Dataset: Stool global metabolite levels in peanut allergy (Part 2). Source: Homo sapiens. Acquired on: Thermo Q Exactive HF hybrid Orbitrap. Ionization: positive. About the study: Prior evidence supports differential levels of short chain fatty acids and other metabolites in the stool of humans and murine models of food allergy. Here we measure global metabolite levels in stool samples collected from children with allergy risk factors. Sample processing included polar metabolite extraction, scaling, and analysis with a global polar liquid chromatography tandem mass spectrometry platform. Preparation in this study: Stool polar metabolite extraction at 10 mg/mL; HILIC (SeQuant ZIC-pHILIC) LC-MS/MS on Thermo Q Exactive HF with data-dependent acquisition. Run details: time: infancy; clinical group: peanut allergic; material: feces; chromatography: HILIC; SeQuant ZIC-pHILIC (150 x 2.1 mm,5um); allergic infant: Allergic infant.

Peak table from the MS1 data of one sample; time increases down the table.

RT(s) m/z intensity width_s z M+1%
196 348.2727 2.5e5 10 - -
196 608.3889 2.5e5 13 1 38
196 250.1432 2.4e5 13 - -
196 437.3464 2.2e5 8 - -
196 220.1334 2.0e5 11 - -
196 273.1820 2.0e5 10 - -
196 344.2561 1.9e5 15 - -
196 460.2922 1.8e5 20 2 54
196 224.0201 1.8e5 13 - -
196 496.3385 1.6e5 18 - -
196 652.4102 1.6e5 13 - -
196 348.2762 1.5e5 17 - -
196 267.1802 1.5e5 14 - -
196 587.2838 1.4e5 20 - -
196 336.1177 1.4e5 13 - -
196 216.1961 1.3e5 15 - -
196 519.2275 1.3e5 20 - -
196 289.1197 1.2e5 13 - -
196 372.2573 1.1e5 15 - -
196 204.1389 1.1e5 15 - -
196 183.1019 1.1e5 20 - -
196 225.1232 1.1e5 15 - -
196 408.3133 1.1e5 22 - -
196 590.3028 1.0e5 22 - -
197 299.1401 7.1e5 13 - -
197 422.2882 5.8e5 15 1 24
197 289.2118 5.0e5 8 - -
197 172.1469 2.8e5 11 - -
197 437.3506 2.1e5 8 - -
197 255.0068 2.1e5 20 - -
197 228.1229 2.0e5 13 - -
197 395.3358 1.8e5 8 - -
197 202.1012 1.7e5 11 - -
197 438.2785 1.7e5 20 2 59
197 104.0713 1.7e5 15 - -
197 383.2996 1.6e5 8 - -
197 158.0751 1.6e5 10 - -
197 466.3555 1.5e5 13 - -
197 351.1538 1.5e5 17 - -
197 214.1259 1.3e5 10 - -
